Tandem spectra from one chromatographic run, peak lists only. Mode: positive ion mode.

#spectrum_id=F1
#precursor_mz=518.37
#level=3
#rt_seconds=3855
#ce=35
# MZ	Height
171.1411	195
184.1516	582
251.7490	175
335.4394	838
441.5764	128
500.5311	999
//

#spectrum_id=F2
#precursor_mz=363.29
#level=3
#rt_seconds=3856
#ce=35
# MZ	Height
257.3271	36
292.1811	31
317.3174	76
345.5959	178
346.4467	999
//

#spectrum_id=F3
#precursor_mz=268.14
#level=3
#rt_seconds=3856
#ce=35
# MZ	Height
212.1634	999
252.1490	86
//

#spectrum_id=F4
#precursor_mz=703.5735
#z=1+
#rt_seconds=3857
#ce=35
# MZ	Height
364.2007	33
622.8948	48
626.4645	96
668.1931	37
685.5626	999
686.4932	430
687.3436	166
692.0125	115
//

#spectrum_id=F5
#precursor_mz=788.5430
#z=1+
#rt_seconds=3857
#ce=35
# MZ	Height
603.6229	999
//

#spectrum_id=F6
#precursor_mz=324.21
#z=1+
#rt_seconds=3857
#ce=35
# MZ	Height
268.0974	999
//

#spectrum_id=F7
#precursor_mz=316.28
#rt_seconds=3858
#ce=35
# MZ	Height
280.2916	305
298.2637	999
299.1301	80
//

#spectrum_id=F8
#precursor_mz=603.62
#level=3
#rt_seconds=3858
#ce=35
# MZ	Height
166.7538	238
179.1554	175
245.0760	301
248.9551	157
255.5606	403
263.3501	225
265.3616	999
267.4035	204
341.1078	376
529.7296	681
//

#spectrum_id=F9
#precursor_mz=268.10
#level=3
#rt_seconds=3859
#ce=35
# MZ	Height
212.0378	999
252.1349	82
//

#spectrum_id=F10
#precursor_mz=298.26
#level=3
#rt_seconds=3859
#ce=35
# MZ	Height
104.8113	33
121.0449	33
155.3526	73
245.2209	59
250.6964	56
262.4046	33
267.1760	36
268.3528	103
269.1715	39
280.3193	999
//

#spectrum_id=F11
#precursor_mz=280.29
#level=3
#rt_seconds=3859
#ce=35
# MZ	Height
81.1925	154
107.1249	353
126.0797	202
163.1208	226
189.1622	165
235.1856	460
245.4333	166
250.3723	354
262.0882	999
263.3026	142
//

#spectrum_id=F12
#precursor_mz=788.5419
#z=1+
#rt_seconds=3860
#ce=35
# MZ	Height
603.5764	999
//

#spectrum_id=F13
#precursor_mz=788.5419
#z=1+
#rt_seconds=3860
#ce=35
# MZ	Height
577.3548	58
604.0024	433
604.6713	999
753.0647	69
//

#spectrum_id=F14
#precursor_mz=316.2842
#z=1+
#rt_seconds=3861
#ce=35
# MZ	Height
267.2823	34
280.2191	420
298.2755	999
298.9724	62
//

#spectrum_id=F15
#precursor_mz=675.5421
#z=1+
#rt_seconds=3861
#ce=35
# MZ	Height
478.7269	874
535.2901	999
577.9692	599
630.2598	306
648.2059	945
//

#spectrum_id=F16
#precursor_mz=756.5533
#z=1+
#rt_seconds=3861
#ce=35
# MZ	Height
236.1226	221
268.9384	270
377.9636	283
385.1415	385
584.0549	315
642.5447	246
695.4673	516
698.8871	457
703.4651	999
720.2961	227
//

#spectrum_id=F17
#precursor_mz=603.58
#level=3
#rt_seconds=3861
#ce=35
# MZ	Height
191.1470	318
256.6821	213
263.1277	212
265.4682	999
267.1001	119
277.2080	495
319.2563	586
529.4449	162
//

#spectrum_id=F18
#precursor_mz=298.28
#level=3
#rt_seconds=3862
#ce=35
# MZ	Height
108.9539	39
245.2239	42
250.3639	46
262.3079	130
263.3491	64
268.2929	80
280.2744	999
281.2202	41
//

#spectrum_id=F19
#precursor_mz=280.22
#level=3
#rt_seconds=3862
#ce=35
# MZ	Height
91.0923	57
154.0574	78
222.3178	106
250.4042	361
262.2760	999
263.2003	162
//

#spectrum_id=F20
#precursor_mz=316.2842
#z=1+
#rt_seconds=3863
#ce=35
# MZ	Height
263.2142	33
298.2664	999
//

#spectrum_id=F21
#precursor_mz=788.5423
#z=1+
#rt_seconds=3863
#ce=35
# MZ	Height
601.0765	60
603.6880	66
604.7726	999
691.6124	232
//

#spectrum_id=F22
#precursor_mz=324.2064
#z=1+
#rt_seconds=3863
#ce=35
# MZ	Height
131.9788	58
262.2922	108
270.2221	111
280.0841	255
308.2169	999
//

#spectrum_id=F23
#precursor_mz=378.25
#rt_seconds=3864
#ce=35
# MZ	Height
195.1774	113
287.9695	441
288.8782	141
290.2036	236
319.3720	153
333.0193	152
343.1464	462
359.4184	451
360.3106	999
361.1268	288
//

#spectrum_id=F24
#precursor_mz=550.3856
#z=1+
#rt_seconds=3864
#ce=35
# MZ	Height
183.9786	218
255.0632	61
354.9601	31
472.1643	130
476.2404	58
495.9929	33
526.1498	125
532.4561	999
533.4078	863
//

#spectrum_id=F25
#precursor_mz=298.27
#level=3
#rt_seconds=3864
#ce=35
# MZ	Height
121.0715	30
233.3120	31
251.2105	52
262.3210	142
263.3705	33
268.0510	55
280.3169	999
//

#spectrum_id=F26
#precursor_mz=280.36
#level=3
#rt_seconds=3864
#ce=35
# MZ	Height
94.9338	85
109.0890	270
123.0676	126
133.0465	214
150.0066	119
153.9561	138
250.0913	374
252.3881	92
262.2113	999
263.3899	269
//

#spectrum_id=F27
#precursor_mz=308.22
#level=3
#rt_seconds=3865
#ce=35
# MZ	Height
132.0066	120
134.9561	43
177.1187	170
202.1472	46
262.2266	999
280.3089	101
290.1470	173
//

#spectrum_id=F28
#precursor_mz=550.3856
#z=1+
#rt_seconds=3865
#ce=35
# MZ	Height
184.1396	123
531.8845	47
532.5087	999
//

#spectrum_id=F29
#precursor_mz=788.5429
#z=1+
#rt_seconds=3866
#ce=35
# MZ	Height
365.8005	39
514.9487	109
603.8024	173
604.5382	999
706.8814	45
723.5342	74
725.8483	153
750.0139	84
758.6585	89
772.1415	74
//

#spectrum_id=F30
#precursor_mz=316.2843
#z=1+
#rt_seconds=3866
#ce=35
# MZ	Height
263.2395	52
281.3106	639
299.2869	999
302.1395	33
//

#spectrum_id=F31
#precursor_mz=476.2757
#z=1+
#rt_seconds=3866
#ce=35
# MZ	Height
149.1222	31
261.2153	85
317.2634	52
335.3343	596
401.3983	67
415.2506	650
441.1887	58
458.2330	999
//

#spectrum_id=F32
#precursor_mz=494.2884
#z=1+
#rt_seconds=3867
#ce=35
# MZ	Height
183.8347	104
312.9932	107
339.3234	195
429.7523	213
433.7320	119
436.7901	180
456.4038	178
476.1520	999
477.1472	228
485.1401	110
//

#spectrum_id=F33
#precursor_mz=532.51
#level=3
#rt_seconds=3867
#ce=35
# MZ	Height
175.8761	58
275.3723	46
337.4843	52
375.2132	39
421.1475	33
473.3561	999
474.3848	124
514.4267	66
//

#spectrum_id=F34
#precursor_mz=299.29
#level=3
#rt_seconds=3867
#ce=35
# MZ	Height
246.1527	70
263.2320	108
264.3098	41
269.3500	50
281.2781	999
//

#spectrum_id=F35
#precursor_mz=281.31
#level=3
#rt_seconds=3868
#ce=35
# MZ	Height
107.2506	91
108.2130	90
123.5377	145
135.1151	238
136.1317	198
154.3069	218
251.2316	386
261.4167	306
263.4197	999
264.1124	165
//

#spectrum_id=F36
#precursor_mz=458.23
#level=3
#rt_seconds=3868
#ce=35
# MZ	Height
243.2310	65
261.3437	227
304.5016	145
415.2400	999
//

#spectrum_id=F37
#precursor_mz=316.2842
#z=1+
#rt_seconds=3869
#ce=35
# MZ	Height
263.3020	61
264.3124	45
281.3461	642
298.2590	253
299.2631	999
//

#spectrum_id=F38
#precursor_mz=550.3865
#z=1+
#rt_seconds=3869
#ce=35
# MZ	Height
184.0344	81
474.3317	33
514.3544	35
532.5024	999
//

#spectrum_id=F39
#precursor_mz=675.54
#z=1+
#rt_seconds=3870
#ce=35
# MZ	Height
207.0696	107
459.5483	237
462.2643	199
495.2021	185
501.3508	294
545.6797	366
629.0737	453
639.3133	194
657.4108	999
658.3244	310
//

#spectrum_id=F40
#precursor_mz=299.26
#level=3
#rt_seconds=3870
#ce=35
# MZ	Height
234.1840	36
251.1917	41
252.3107	66
263.3328	56
281.3875	999
//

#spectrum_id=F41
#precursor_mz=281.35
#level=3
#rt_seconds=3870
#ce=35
# MZ	Height
94.9286	83
121.0126	80
132.5540	67
234.1082	131
246.1859	97
251.4162	550
252.2994	73
253.4802	70
263.3272	999
264.2478	323
//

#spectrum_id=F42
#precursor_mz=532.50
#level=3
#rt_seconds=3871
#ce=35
# MZ	Height
163.0551	96
177.2422	34
293.4138	34
337.4218	45
414.3547	37
473.3262	999
473.9462	36
//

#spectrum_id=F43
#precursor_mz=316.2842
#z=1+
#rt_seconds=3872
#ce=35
# MZ	Height
263.2583	45
281.2864	627
299.2183	999
//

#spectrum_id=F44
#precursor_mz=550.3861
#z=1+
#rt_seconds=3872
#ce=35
# MZ	Height
183.9699	142
388.4121	37
532.4504	999
533.3984	57
//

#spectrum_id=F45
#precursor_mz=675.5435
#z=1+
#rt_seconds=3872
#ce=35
# MZ	Height
250.0943	455
316.6971	340
559.2471	810
657.6491	999
//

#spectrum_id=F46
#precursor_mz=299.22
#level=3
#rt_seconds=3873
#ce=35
# MZ	Height
246.4172	61
263.4551	159
264.2758	87
269.1768	45
281.3494	999
//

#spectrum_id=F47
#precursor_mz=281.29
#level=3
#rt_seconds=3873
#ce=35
# MZ	Height
108.0204	65
123.0972	60
162.0626	54
223.3799	80
234.2407	62
246.1020	96
251.2861	384
253.2511	124
263.3574	999
264.4466	204
//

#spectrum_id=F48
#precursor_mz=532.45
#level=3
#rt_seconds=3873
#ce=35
# MZ	Height
166.0129	75
184.1192	48
275.4941	55
293.3375	32
354.4909	54
471.4285	58
473.3115	999
//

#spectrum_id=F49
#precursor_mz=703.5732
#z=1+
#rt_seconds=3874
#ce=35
# MZ	Height
316.3212	90
470.7515	42
626.9232	54
659.1899	39
663.8678	51
685.5649	999
//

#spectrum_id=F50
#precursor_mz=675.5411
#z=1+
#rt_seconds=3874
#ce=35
# MZ	Height
316.0827	58
317.0969	93
353.3464	76
387.0320	62
429.3994	181
495.3657	121
604.5753	100
657.2945	999
658.3276	74
665.8048	98
//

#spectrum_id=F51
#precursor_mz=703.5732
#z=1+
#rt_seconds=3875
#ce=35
# MZ	Height
316.3087	310
317.1635	196
375.1426	211
390.3926	123
638.4639	174
669.4647	546
674.5021	416
686.7447	999
687.7828	615
694.2814	300
//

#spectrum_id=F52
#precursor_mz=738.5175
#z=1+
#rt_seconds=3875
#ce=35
# MZ	Height
316.3873	999
463.2516	171
554.4485	127
666.2908	524
702.9410	727
721.2913	651
//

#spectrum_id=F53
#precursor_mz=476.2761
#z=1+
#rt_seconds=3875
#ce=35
# MZ	Height
243.3045	75
261.3048	79
317.3534	41
335.2084	999
415.2707	330
458.1692	915
459.0420	65
//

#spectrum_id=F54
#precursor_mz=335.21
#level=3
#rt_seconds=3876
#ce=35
# MZ	Height
130.9772	121
145.1077	391
159.2165	283
187.2143	199
191.2005	134
209.1516	249
243.4359	387
260.9091	222
299.3091	372
317.4168	999
//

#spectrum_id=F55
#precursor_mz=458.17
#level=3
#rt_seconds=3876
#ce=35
# MZ	Height
243.3022	82
261.0719	245
304.3651	69
415.2279	999
429.1223	34
440.2959	59
//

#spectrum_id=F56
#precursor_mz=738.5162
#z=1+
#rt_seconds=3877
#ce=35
# MZ	Height
298.2045	343
316.2807	999
605.7236	124
//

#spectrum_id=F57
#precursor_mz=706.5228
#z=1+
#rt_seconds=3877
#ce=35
# MZ	Height
520.5962	192
554.8394	617
647.4362	141
670.5214	217
688.5328	493
689.3224	839
692.4974	999
695.1573	642
//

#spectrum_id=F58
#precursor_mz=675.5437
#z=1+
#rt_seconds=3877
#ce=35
# MZ	Height
316.3513	999
514.3832	35
571.8283	45
605.4122	53
627.2711	44
640.9722	110
646.0352	44
651.2549	48
658.0052	154
658.7430	61
//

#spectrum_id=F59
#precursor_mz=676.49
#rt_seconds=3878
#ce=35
# MZ	Height
282.2439	122
298.2913	202
449.3246	173
487.0558	142
510.8296	166
511.7193	122
630.7954	260
640.3652	323
646.6954	142
658.4462	999
//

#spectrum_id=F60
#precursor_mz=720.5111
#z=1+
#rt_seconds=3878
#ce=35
# MZ	Height
316.3210	999
365.2241	234
612.8669	252
659.1705	539
660.9598	299
684.5635	440
702.2501	153
//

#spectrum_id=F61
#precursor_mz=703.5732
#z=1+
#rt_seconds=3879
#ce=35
# MZ	Height
316.3349	404
432.3683	60
602.1765	46
626.4045	183
629.6830	76
653.4008	151
668.6104	62
685.5634	999
686.4850	864
//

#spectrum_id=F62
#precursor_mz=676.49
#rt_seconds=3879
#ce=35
# MZ	Height
316.3848	999
429.4509	60
445.9331	46
652.4316	31
657.5978	146
658.3576	91
//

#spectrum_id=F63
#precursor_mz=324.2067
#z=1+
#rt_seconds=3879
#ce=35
# MZ	Height
268.1333	999
//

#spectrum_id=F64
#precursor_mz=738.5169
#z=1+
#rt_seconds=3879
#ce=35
# MZ	Height
368.4025	398
535.3276	702
538.1060	270
556.4171	263
678.9783	999
719.8022	330
//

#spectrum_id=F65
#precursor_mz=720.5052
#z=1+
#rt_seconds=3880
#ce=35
# MZ	Height
295.1489	158
371.1637	143
474.1477	174
558.3118	158
563.7488	644
607.3906	999
634.1724	550
660.7267	669
684.2114	306
702.2801	690
//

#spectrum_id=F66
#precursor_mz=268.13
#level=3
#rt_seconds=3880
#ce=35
# MZ	Height
212.0444	999
252.1734	72
//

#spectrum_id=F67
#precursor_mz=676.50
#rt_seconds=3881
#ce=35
# MZ	Height
316.3143	999
317.2133	118
580.0490	96
588.0814	102
607.6646	118
630.8282	470
635.6528	95
640.2040	99
657.7753	647
658.7183	241
//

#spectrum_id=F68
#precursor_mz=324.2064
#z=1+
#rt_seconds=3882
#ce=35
# MZ	Height
268.2064	999
//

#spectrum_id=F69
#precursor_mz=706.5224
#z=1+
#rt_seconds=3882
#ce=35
# MZ	Height
316.3190	500
347.3802	665
372.9309	700
375.6832	290
565.4123	403
608.1146	434
615.4969	353
670.4882	999
688.0114	384
690.4660	277
//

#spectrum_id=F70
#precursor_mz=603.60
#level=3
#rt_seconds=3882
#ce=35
# MZ	Height
218.8714	581
231.1169	336
264.7594	999
265.3792	788
273.4784	360
319.5208	704
335.1163	430
339.5471	426
341.7121	718
529.2213	651
//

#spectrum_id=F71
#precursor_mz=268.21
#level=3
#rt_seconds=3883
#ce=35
# MZ	Height
212.0800	999
252.2121	66
//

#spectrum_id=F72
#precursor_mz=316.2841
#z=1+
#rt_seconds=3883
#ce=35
# MZ	Height
262.3073	47
280.2799	653
298.2856	999
//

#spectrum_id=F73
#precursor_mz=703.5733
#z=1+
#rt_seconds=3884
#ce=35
# MZ	Height
264.0153	53
432.3777	52
553.6556	49
626.2851	100
636.8778	51
660.8675	135
685.5214	999
686.5588	986
//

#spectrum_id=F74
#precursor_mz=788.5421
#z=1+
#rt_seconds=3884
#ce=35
# MZ	Height
603.5770	999
//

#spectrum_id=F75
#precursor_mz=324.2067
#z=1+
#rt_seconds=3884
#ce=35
# MZ	Height
268.2089	999
//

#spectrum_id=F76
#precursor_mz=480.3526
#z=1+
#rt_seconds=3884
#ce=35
# MZ	Height
342.1991	41
444.3719	195
462.3535	999
//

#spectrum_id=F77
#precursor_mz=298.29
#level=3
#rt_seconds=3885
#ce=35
# MZ	Height
245.0692	69
250.5292	40
251.3589	46
262.3654	101
263.2132	74
268.1813	99
280.2664	999
//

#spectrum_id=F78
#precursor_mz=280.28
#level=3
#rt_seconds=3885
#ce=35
# MZ	Height
95.1172	145
121.1439	122
140.0995	115
142.2171	210
155.9572	117
222.3472	197
245.2275	297
250.2698	663
262.2878	999
263.3952	450
//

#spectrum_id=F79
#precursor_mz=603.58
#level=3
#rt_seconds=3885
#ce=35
# MZ	Height
171.0216	300
177.1827	107
192.6357	96
263.4263	444
265.2633	999
319.2682	892
400.8984	304
441.4350	202
529.3793	172
//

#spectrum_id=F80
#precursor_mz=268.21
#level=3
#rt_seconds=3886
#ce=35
# MZ	Height
212.1034	999
252.1676	44
//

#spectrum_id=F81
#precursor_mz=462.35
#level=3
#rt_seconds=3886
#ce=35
# MZ	Height
206.1630	129
342.2756	242
366.2870	32
384.3528	134
396.4135	52
408.3598	38
426.3121	228
444.3905	999
//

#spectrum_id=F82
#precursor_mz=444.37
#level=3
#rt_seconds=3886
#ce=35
# MZ	Height
188.1925	129
300.2791	116
320.4463	101
366.6021	106
384.5805	66
396.4068	343
408.3924	178
414.1733	226
415.0498	94
426.4389	999
//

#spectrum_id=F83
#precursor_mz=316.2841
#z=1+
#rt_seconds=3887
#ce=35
# MZ	Height
245.2183	42
263.2867	34
280.2665	577
298.3355	999
//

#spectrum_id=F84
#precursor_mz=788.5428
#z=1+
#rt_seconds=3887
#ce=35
# MZ	Height
602.9150	56
603.6295	999
737.1957	51
776.7208	83
//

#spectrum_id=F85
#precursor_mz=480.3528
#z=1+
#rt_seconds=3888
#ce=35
# MZ	Height
342.3517	31
444.4522	148
462.3589	999
//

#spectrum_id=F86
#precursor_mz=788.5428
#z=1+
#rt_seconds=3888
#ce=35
# MZ	Height
603.6104	337
604.5681	999
681.4565	44
691.7836	63
753.2996	110
763.1951	68
//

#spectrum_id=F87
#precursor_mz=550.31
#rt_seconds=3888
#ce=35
# MZ	Height
184.0194	116
473.2806	57
514.5112	42
532.4688	999
//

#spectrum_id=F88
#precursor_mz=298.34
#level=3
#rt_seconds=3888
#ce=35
# MZ	Height
237.3124	34
245.2255	39
251.3323	38
262.2358	84
263.2574	73
268.2931	80
280.3747	999
//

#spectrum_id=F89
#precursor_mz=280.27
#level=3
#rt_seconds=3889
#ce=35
# MZ	Height
92.9596	64
104.9127	62
119.1664	59
154.0072	62
234.1980	52
236.5430	80
245.3064	61
250.3677	385
262.2555	999
263.1901	196
//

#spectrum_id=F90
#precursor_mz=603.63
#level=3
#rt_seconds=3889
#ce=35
# MZ	Height
187.0720	358
263.2719	274
265.3179	350
319.2482	396
529.7314	245
533.4707	999
//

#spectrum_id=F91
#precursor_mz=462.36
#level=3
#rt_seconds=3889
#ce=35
# MZ	Height
206.0716	130
324.3138	46
342.3338	265
384.3702	70
408.4266	41
426.3703	220
444.3890	999
//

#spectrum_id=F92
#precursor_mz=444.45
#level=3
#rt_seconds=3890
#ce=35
# MZ	Height
265.5641	191
310.7280	317
324.4996	316
348.5672	164
366.4678	173
384.2587	185
396.5268	802
408.5789	331
414.3997	765
426.4080	999
//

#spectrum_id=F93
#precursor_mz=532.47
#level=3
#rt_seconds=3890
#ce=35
# MZ	Height
201.4489	44
473.2793	999
514.4997	52
//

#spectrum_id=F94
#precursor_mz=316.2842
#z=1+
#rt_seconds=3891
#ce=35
# MZ	Height
245.2163	35
263.2999	32
280.2425	695
298.2753	999
//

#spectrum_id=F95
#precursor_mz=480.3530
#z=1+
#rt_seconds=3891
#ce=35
# MZ	Height
444.4161	185
462.4726	999
//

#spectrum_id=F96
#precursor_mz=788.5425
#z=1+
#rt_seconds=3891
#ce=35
# MZ	Height
597.2838	33
603.4467	226
604.6432	999
693.0184	34
771.4870	31
772.2715	49
778.6856	44
//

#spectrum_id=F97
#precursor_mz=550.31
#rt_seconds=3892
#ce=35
# MZ	Height
184.0088	175
311.3017	34
381.8131	38
450.4598	72
465.1665	32
473.4478	33
532.4163	999
//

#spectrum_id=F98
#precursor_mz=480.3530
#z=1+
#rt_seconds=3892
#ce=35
# MZ	Height
342.0980	57
343.3848	38
445.3158	152
462.3760	161
463.4432	999
//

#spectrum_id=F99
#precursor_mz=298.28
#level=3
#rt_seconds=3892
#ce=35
# MZ	Height
237.2719	54
245.3465	52
251.3192	43
262.3224	102
263.2448	84
268.1110	72
280.2570	999
//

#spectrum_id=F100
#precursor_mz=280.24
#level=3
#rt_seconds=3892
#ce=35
# MZ	Height
91.0024	62
133.0175	143
135.1032	58
147.1701	72
233.3032	61
234.3486	83
245.1897	149
250.2943	321
262.2398	999
263.2178	237
//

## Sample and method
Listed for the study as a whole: food metagenome, blank sample
MS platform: LTQ-FT (Thermo Fisher Scientific)
Run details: organism: food metagenome; food: Bread
Data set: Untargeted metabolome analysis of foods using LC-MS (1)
